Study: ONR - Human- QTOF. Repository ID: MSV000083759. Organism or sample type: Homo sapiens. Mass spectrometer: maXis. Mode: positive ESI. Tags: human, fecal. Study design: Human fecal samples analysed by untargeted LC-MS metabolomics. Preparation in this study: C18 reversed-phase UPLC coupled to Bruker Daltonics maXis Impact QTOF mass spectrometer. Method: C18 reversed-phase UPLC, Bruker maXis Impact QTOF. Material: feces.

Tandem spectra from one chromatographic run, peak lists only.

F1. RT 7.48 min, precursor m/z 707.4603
++++ above 70% of base peak: 707.461. + below 10%: 705.426 / 705.928.

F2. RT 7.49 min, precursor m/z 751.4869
++++ above 70% of base peak: 751.487. + below 10%: 749.453 / 749.955.

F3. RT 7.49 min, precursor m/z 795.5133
++++ above 70% of base peak: 795.513. + below 10%: 227.202 / 793.479 / 793.980.

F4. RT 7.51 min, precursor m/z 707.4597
++++ above 70% of base peak: 707.460. + below 10%: 705.426 / 705.927.

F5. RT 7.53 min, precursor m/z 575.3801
++++ above 70% of base peak: 575.381. + below 10%: 375.201 / 573.347.

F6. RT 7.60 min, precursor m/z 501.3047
++++ above 70% of base peak: 501.305. ++ 10-30%: 319.138. + below 10%: 261.134 / 275.108 / 301.126 / 320.140 / 379.164 / 397.175 / 415.184 / 416.189 / 433.195 / 434.198 / 443.300 / 444.303 / 451.205 / 457.275 / 499.361.

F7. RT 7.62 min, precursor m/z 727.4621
++++ above 70% of base peak: 727.462. + below 10%: 227.201 / 385.179 / 386.182 / 545.310 / 605.333 / 665.352 / 666.353 / 724.397 / 725.376.

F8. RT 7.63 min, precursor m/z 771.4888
++++ above 70% of base peak: 771.488. + below 10%: 227.202 / 734.943 / 769.446.

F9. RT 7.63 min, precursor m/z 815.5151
++++ above 70% of base peak: 815.515. + below 10%: 133.084 / 385.183 / 778.975 / 812.419 / 813.419 / 813.474.

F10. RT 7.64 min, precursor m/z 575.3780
++++ above 70% of base peak: 575.378. ++ 10-30%: 573.346 / 573.846. + below 10%: 89.059 / 121.065 / 133.086 / 247.206 / 291.233 / 572.345.

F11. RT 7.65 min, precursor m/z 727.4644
++++ above 70% of base peak: 727.464. + below 10%: 227.203 / 385.181 / 386.185 / 485.292 / 545.310 / 546.317 / 604.353 / 605.336 / 606.339 / 664.378 / 665.357 / 666.360 / 690.418 / 724.402 / 725.379.

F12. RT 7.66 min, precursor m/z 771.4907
++++ above 70% of base peak: 771.490. + below 10%: 133.086 / 227.202 / 734.444 / 734.949 / 768.459 / 769.440.

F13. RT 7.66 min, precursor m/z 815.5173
++++ above 70% of base peak: 815.516. + below 10%: 89.060 / 227.201 / 385.184 / 632.352 / 692.374 / 693.391 / 751.395 / 752.401 / 753.404 / 778.470 / 778.975 / 779.478 / 811.427 / 812.418 / 813.443 / 813.478 / 813.979.

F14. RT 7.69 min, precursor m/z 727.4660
++++ above 70% of base peak: 727.465. +++ 30-70%: 725.378. ++ 10-30%: 385.181 / 605.335 / 665.356. + below 10%: 386.186 / 425.270 / 485.292 / 545.314 / 546.314 / 606.339 / 664.379 / 666.359 / 667.362 / 690.420 / 724.402.

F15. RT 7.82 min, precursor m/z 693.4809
++++ above 70% of base peak: 693.482. + below 10%: 133.087 / 177.114 / 291.233 / 325.277 / 515.304 / 575.324 / 577.337 / 635.345 / 636.347 / 637.360 / 671.404 / 690.427 / 690.727 / 690.922 / 691.425 / 691.735 / 691.921.

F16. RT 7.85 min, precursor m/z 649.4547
++++ above 70% of base peak: 649.455. + below 10%: 89.061 / 133.087 / 325.276 / 326.279 / 329.250 / 411.253 / 471.275 / 531.296 / 532.303 / 591.320 / 592.323 / 593.328 / 628.043 / 646.398 / 646.893 / 647.405 / 647.714.

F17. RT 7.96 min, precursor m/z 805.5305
++++ above 70% of base peak: 805.530. + below 10%: 133.087 / 227.198 / 309.260 / 369.281 / 569.352 / 629.369 / 631.346 / 689.385 / 690.405 / 691.374 / 735.450 / 749.410 / 750.412 / 751.386 / 802.471 / 802.802 / 803.504.

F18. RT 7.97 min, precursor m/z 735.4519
++++ above 70% of base peak: 735.452. + below 10%: 133.087 / 177.111 / 307.264 / 325.274 / 355.267 / 497.291 / 557.313 / 558.319 / 617.328 / 618.330 / 677.355 / 678.364 / 731.456 / 731.943 / 732.455 / 733.463 / 733.940.

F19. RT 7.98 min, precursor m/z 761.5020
++++ above 70% of base peak: 761.501. + below 10%: 133.086 / 227.201 / 267.211 / 585.340 / 645.363 / 691.424 / 705.382 / 706.388 / 758.445 / 759.102 / 759.448 / 759.775.

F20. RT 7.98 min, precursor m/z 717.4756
++++ above 70% of base peak: 717.475. + below 10%: 133.084 / 227.201 / 228.204 / 306.278 / 688.414 / 714.416 / 715.420.

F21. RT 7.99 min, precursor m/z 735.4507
++++ above 70% of base peak: 735.450. + below 10%: 133.085 / 227.201 / 307.264 / 325.274 / 437.264 / 497.286 / 557.307 / 617.335 / 667.370 / 677.353 / 678.355 / 679.366 / 710.765 / 732.459 / 732.919 / 733.464 / 733.946.

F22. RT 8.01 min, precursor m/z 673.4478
++++ above 70% of base peak: 673.448. + below 10%: 227.201 / 228.203 / 644.385 / 670.396 / 671.391 / 671.726.

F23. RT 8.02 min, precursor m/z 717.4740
++++ above 70% of base peak: 717.474. + below 10%: 133.086 / 145.100 / 227.200 / 647.390 / 663.378 / 688.913 / 691.388 / 696.087 / 696.427 / 696.751 / 700.068 / 714.428 / 714.746 / 715.073 / 715.418 / 715.750 / 715.935.

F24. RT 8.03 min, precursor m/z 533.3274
++++ above 70% of base peak: 533.327. ++ 10-30%: 255.231. + below 10%: 89.059 / 133.086 / 175.146 / 227.199 / 231.210 / 256.234 / 496.328 / 530.332 / 530.826 / 531.349 / 531.817.

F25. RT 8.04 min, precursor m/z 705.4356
++++ above 70% of base peak: 705.436. + below 10%: 681.734 / 702.428 / 703.425.

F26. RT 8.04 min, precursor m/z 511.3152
++++ above 70% of base peak: 511.314. ++ 10-30%: 255.231. + below 10%: 89.059 / 227.199 / 256.235 / 493.312 / 508.299 / 508.811 / 509.306.

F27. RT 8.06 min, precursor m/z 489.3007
++++ above 70% of base peak: 489.300. ++ 10-30%: 255.231. + below 10%: 89.060 / 133.086 / 174.070 / 218.097 / 256.234 / 433.287 / 486.296 / 486.792 / 487.318 / 487.350.

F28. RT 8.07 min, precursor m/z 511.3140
++++ above 70% of base peak: 511.314. ++ 10-30%: 255.231. + below 10%: 89.059 / 133.084 / 227.198 / 256.234 / 448.273 / 508.296 / 508.801 / 509.297.

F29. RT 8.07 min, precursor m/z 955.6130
++++ above 70% of base peak: 955.613. + below 10%: 255.230 / 256.233 / 952.584 / 953.469.

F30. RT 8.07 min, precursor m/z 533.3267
++++ above 70% of base peak: 533.326. +++ 30-70%: 227.200. ++ 10-30%: 255.230 / 531.347. + below 10%: 89.060 / 117.053 / 228.200 / 231.207 / 256.234 / 467.287 / 467.787 / 496.324 / 530.335.

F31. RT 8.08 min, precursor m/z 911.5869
++++ above 70% of base peak: 911.587. + below 10%: 255.230 / 256.234 / 909.445.

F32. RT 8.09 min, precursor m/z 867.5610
++++ above 70% of base peak: 867.561. + below 10%: 255.231 / 864.530.

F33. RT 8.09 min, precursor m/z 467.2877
++++ above 70% of base peak: 467.288. ++ 10-30%: 255.230. + below 10%: 89.059 / 174.071 / 196.084 / 227.199 / 233.068 / 240.113 / 256.233 / 405.261 / 464.277 / 464.784 / 465.280.

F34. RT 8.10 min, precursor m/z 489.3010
++++ above 70% of base peak: 489.300. ++ 10-30%: 255.230. + below 10%: 89.059 / 174.070 / 218.098 / 227.200 / 256.232 / 257.232 / 263.048 / 319.110 / 373.271 / 375.170 / 376.174 / 413.323 / 433.289 / 486.299 / 486.794 / 487.318.

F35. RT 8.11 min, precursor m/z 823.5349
++++ above 70% of base peak: 823.535. + below 10%: 255.230.

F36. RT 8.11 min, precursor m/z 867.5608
++++ above 70% of base peak: 867.561. + below 10%: 255.231 / 256.235.

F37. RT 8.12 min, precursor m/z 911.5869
++++ above 70% of base peak: 911.586. + below 10%: 255.231 / 256.234 / 779.506 / 823.534 / 849.418 / 909.438.

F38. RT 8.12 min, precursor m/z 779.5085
++++ above 70% of base peak: 779.509. + below 10%: 777.528.

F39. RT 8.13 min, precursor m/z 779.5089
++++ above 70% of base peak: 779.509. + below 10%: 777.529.

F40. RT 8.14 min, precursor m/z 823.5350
++++ above 70% of base peak: 823.535. + below 10%: 255.231.

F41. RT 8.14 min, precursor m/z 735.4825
++++ above 70% of base peak: 735.483. + below 10%: 735.846.

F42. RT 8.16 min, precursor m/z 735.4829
++++ above 70% of base peak: 735.483. + below 10%: 735.846 / 735.940.

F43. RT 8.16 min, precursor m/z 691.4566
++++ above 70% of base peak: 691.457. + below 10%: 691.808.

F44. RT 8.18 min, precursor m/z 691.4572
++++ above 70% of base peak: 691.458. + below 10%: 691.809 / 691.901.

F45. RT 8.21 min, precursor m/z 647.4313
++++ above 70% of base peak: 647.432. + below 10%: 419.224.

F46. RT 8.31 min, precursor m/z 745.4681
++++ above 70% of base peak: 745.467. + below 10%: 383.279 / 591.332 / 607.327 / 743.443.

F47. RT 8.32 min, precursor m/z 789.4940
++++ above 70% of base peak: 789.493. + below 10%: 133.085 / 227.200 / 244.983 / 255.228 / 309.255 / 635.357 / 636.360 / 651.354 / 652.362 / 673.387 / 733.404 / 733.473 / 734.464 / 786.439 / 786.768 / 787.452 / 787.511.

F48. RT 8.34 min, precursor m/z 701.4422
++++ above 70% of base peak: 701.442. + below 10%: 547.306 / 563.302 / 699.405.

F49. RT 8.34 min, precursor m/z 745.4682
++++ above 70% of base peak: 745.468. + below 10%: 89.058 / 383.279 / 591.332 / 607.324 / 608.326 / 689.443 / 742.475 / 743.089 / 743.425 / 743.478 / 743.757 / 743.948.

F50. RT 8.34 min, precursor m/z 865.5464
++++ above 70% of base peak: 865.546. + below 10%: 171.137 / 172.140 / 177.110 / 687.407 / 747.425 / 803.459 / 805.469 / 807.455 / 808.458 / 862.506 / 863.002 / 863.491 / 864.015.

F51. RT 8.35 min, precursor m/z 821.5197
++++ above 70% of base peak: 821.520. + below 10%: 171.138 / 818.478 / 819.494 / 819.983.

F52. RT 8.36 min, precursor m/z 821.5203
++++ above 70% of base peak: 821.521. + below 10%: 171.137 / 172.141 / 818.478 / 819.493 / 819.982.

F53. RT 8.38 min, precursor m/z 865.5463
++++ above 70% of base peak: 865.545. ++ 10-30%: 747.428 / 807.449 / 862.507 / 863.501 / 864.011. + below 10%: 133.085 / 227.199 / 229.144 / 687.408 / 745.435 / 748.429 / 803.451 / 805.466 / 806.472 / 808.446 / 861.534 / 863.004.

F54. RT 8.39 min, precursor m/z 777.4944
++++ above 70% of base peak: 777.494. + below 10%: 171.136 / 661.394 / 719.430 / 721.412 / 775.464.

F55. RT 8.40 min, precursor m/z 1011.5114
++++ above 70% of base peak: 1011.511. ++ 10-30%: 951.488 / 1009.529. + below 10%: 771.427 / 831.447 / 889.483 / 891.469 / 892.473 / 949.512 / 950.514 / 952.493 / 953.494 / 1007.532 / 1007.646 / 1008.515 / 1008.586 / 1008.644 / 1009.647.

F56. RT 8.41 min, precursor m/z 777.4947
++++ above 70% of base peak: 777.494. + below 10%: 171.137 / 661.387 / 719.427 / 721.411 / 775.468.

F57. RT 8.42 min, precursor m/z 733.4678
++++ above 70% of base peak: 733.468. + below 10%: 171.138 / 731.450.

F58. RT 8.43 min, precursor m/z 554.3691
++++ above 70% of base peak: 554.369. + below 10%: 93.068 / 135.116 / 227.199 / 235.204 / 255.230 / 283.259 / 373.268 / 433.298 / 493.313 / 494.315 / 523.271 / 524.281 / 551.263 / 551.358 / 551.631 / 552.268 / 552.635.

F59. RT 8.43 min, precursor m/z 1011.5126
++++ above 70% of base peak: 1011.510. ++ 10-30%: 951.489 / 1009.530. + below 10%: 771.425 / 831.451 / 832.464 / 889.476 / 891.472 / 892.471 / 949.511 / 950.509 / 952.489 / 953.507 / 1007.519 / 1007.643 / 1008.531 / 1008.638 / 1009.658.

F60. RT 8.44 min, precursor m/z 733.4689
++++ above 70% of base peak: 733.469. + below 10%: 171.137 / 731.443.

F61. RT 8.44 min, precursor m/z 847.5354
++++ above 70% of base peak: 847.536. + below 10%: 133.084 / 177.112 / 365.318 / 425.341 / 671.372 / 731.400 / 777.499 / 791.424 / 792.417 / 822.832 / 823.165 / 823.506 / 844.136 / 844.492 / 844.804 / 845.528 / 845.975.

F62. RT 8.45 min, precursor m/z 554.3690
++++ above 70% of base peak: 554.369. + below 10%: 135.116 / 147.117 / 227.203 / 255.229 / 317.205 / 335.216 / 373.272 / 433.296 / 434.294 / 493.315 / 494.321 / 523.269 / 551.261 / 551.354 / 551.630 / 552.268 / 552.328.

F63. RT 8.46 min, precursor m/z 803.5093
++++ above 70% of base peak: 803.509. + below 10%: 89.060 / 133.086 / 166.090 / 177.111 / 227.198 / 228.202 / 733.466 / 734.472 / 735.471 / 800.422 / 800.506 / 800.781 / 800.980 / 801.488 / 801.791.

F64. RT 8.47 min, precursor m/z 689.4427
++++ above 70% of base peak: 689.443. + below 10%: 171.138 / 687.427.

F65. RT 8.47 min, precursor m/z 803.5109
++++ above 70% of base peak: 803.511. + below 10%: 89.059 / 133.086 / 177.110 / 733.470 / 734.473 / 778.812 / 779.144 / 779.480 / 779.811 / 800.114 / 800.445 / 800.509 / 801.113 / 801.445 / 801.505 / 801.788 / 801.945.

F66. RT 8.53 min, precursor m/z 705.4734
++++ above 70% of base peak: 705.474. + below 10%: 133.084 / 177.114 / 227.199 / 283.261 / 467.314 / 527.332 / 528.339 / 587.354 / 588.357 / 645.419 / 647.374 / 648.382 / 701.938 / 702.439 / 702.938 / 703.426 / 703.947.

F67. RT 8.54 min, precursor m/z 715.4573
++++ above 70% of base peak: 715.458. + below 10%: 89.059 / 133.086 / 144.077 / 177.111 / 283.264 / 645.417 / 646.412 / 679.418 / 679.923 / 686.422 / 694.401 / 695.417 / 712.448 / 713.399 / 713.437 / 713.747 / 713.905.

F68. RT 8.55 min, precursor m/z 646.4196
++++ above 70% of base peak: 646.420. + below 10%: 501.305 / 643.393.

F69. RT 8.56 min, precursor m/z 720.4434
++++ above 70% of base peak: 720.443. ++ 10-30%: 717.471. + below 10%: 89.059 / 133.085 / 177.111 / 255.232 / 307.264 / 308.091 / 663.404 / 686.418 / 686.909 / 705.437 / 705.772 / 706.098 / 716.458 / 716.937 / 718.476 / 718.755.

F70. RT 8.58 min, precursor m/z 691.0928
++++ above 70% of base peak: 691.091. ++ 10-30%: 635.376 / 689.442. + below 10%: 133.085 / 177.113 / 455.316 / 513.350 / 515.332 / 573.376 / 575.352 / 633.393 / 636.375 / 657.405 / 658.412 / 676.082 / 687.916 / 688.415 / 688.921.

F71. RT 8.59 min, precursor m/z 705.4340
++++ above 70% of base peak: 705.434. ++ 10-30%: 647.378. + below 10%: 133.085 / 144.077 / 166.090 / 255.231 / 467.316 / 527.334 / 587.352 / 588.356 / 648.372 / 649.392 / 661.408 / 661.742 / 662.073 / 702.448 / 702.921 / 703.444.

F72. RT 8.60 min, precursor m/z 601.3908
++++ above 70% of base peak: 601.390. ++ 10-30%: 598.359. + below 10%: 283.263 / 457.274 / 569.358 / 598.860 / 599.365 / 599.864.

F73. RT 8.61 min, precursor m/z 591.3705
++++ above 70% of base peak: 591.369. +++ 30-70%: 589.427. + below 10%: 171.136 / 283.263 / 284.266 / 533.312 / 589.367.

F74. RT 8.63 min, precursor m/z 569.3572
++++ above 70% of base peak: 569.357. ++ 10-30%: 283.263 / 567.384. + below 10%: 89.059 / 117.090 / 133.085 / 175.134 / 269.247 / 284.266 / 325.211 / 566.350.
